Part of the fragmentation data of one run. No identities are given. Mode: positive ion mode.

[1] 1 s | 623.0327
strong (>30%): 477.9870 540.0067 558.0187 623.0311
medium (5-30%): 289.9436 331.9544 351.9579 353.9545 393.9677 413.9765 415.9725 455.9873 457.9844 475.9939 478.9861 541.0109
weak (<5%): 125.9903 269.9368 290.9281 291.9409 311.9483 329.9569 333.9488 349.9637 373.9614 395.9639 494.0045 559.0270

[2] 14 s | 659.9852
strong (>30%): 122.9247 185.9586 191.0779 201.9314 207.0509 223.0231 235.0576 275.9988 296.0696
medium (5-30%): 124.9227 150.0143 151.9532 165.9785 181.9616 206.8873 209.0410 219.0765 221.0211 236.9913 242.9240 251.0298 258.8951 280.0826 285.9703 287.9392 291.9763 301.9502 321.9358

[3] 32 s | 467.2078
strong (>30%): 245.0989
medium (5-30%): 112.0541 147.1108 242.0988 246.1002
weak (<5%): 113.0373 127.0513 132.1072 152.0517 166.0910 173.0803 175.1245 183.1120 185.0444 185.0914 195.1137 201.1247 202.1403 228.1356 243.1044 244.1217 246.0670 247.0927 247.9971 263.1181 280.0864 342.1743 354.1051

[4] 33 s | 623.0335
strong (>30%): 477.9900 540.0053 558.0154 623.0310
medium (5-30%): 287.9450 289.9415 329.9601 331.9528 351.9619 353.9540 373.9633 393.9672 413.9732 415.9697 455.9885 457.9844 475.9910 541.0112
weak (<5%): 269.9386 290.9276 291.9381 311.9456 333.9553 352.9408 371.9683 391.9720 478.9802 559.0223

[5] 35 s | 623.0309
strong (>30%): 477.9901 540.0055 558.0158 623.0297
medium (5-30%): 289.9425 291.9368 309.9537 311.9466 331.9521 351.9547 353.9486 354.9344 393.9691 395.9635 413.9787 415.9726 455.9871 475.9910 478.9827 541.0120 559.0226
weak (<5%): 204.9744 269.9337 287.9437 329.9544 333.9438 411.9804 457.9803

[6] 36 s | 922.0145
strong (>30%): 922.0137
medium (5-30%): 175.1209 296.0609 789.9946
weak (<5%): 130.0878 147.1181 156.0439 258.0856 340.1607 362.1722 441.1956 490.0703 509.2209 648.2498

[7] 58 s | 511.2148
strong (>30%): 120.0809
medium (5-30%): 102.0543 115.0885 121.0861 129.1013 133.0576 137.0489 145.0664 147.0778 173.0562 175.0846 177.1040 190.0855 195.0707 205.0963 207.1100 209.0706 214.0848 218.0643 247.1331 320.1264 371.1317
weak (<5%): 102.0341 141.0674 205.1481 246.0526 255.1239 333.1183

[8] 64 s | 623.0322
strong (>30%): 477.9898 540.0057 558.0181 623.0316
medium (5-30%): 289.9420 329.9585 331.9520 351.9607 353.9532 373.9651 393.9688 413.9747 415.9725 455.9867 457.9844 475.9920 478.9782 541.0095 559.0180
weak (<5%): 125.9926 245.9337 269.9360 287.9462 291.9349 311.9429 333.9469 391.9757 395.9609

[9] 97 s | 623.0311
strong (>30%): 477.9899 540.0074 623.0328
medium (5-30%): 289.9414 331.9519 351.9596 353.9549 393.9694 413.9772 415.9729 455.9890 457.9840 475.9965 541.0076 558.0162
weak (<5%): 125.9926 267.9397 269.9385 287.9478 290.9251 291.9370 311.9473 329.9601 352.9430 373.9595 395.9676 478.9927 559.0284

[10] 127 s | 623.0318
strong (>30%): 477.9886 540.0054 558.0177 623.0320
medium (5-30%): 125.9914 289.9412 329.9586 331.9526 351.9583 353.9566 393.9691 413.9780 415.9738 455.9843 457.9854 475.9938 541.0092
weak (<5%): 204.9740 269.9335 287.9503 290.9279 291.9380 333.9442 373.9612 391.9765 395.9670 478.9844 559.0207

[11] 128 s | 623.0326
strong (>30%): 477.9880 540.0056 558.0159 623.0318
medium (5-30%): 289.9419 290.9275 291.9399 331.9529 351.9607 353.9543 393.9675 395.9665 413.9753 415.9707 455.9876 457.9838 475.9938 541.0098
weak (<5%): 269.9361 287.9487 292.9228 329.9579 333.9485 373.9668 411.9805 456.9817 478.9835 559.0218

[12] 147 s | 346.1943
strong (>30%): 201.1216
medium (5-30%): 118.0939 120.0835 125.0594 127.0719 138.0940 139.1002 141.1033 152.0783 153.1024 156.1016 177.1125 183.1134 184.0922 186.1256 187.1087 190.0544 198.0773 200.1372 202.1253 211.1102 214.0924 215.1027 229.1133 244.0783 304.1158 327.0448 327.0734

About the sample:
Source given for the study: animalia
Acquired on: maXis
Preparation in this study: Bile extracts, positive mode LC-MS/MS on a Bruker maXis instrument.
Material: bile
Method: positive mode LC-MS/MS, maXis
Study: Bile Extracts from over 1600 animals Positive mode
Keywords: Bile Acids, Animals, Bile Salts
MassIVE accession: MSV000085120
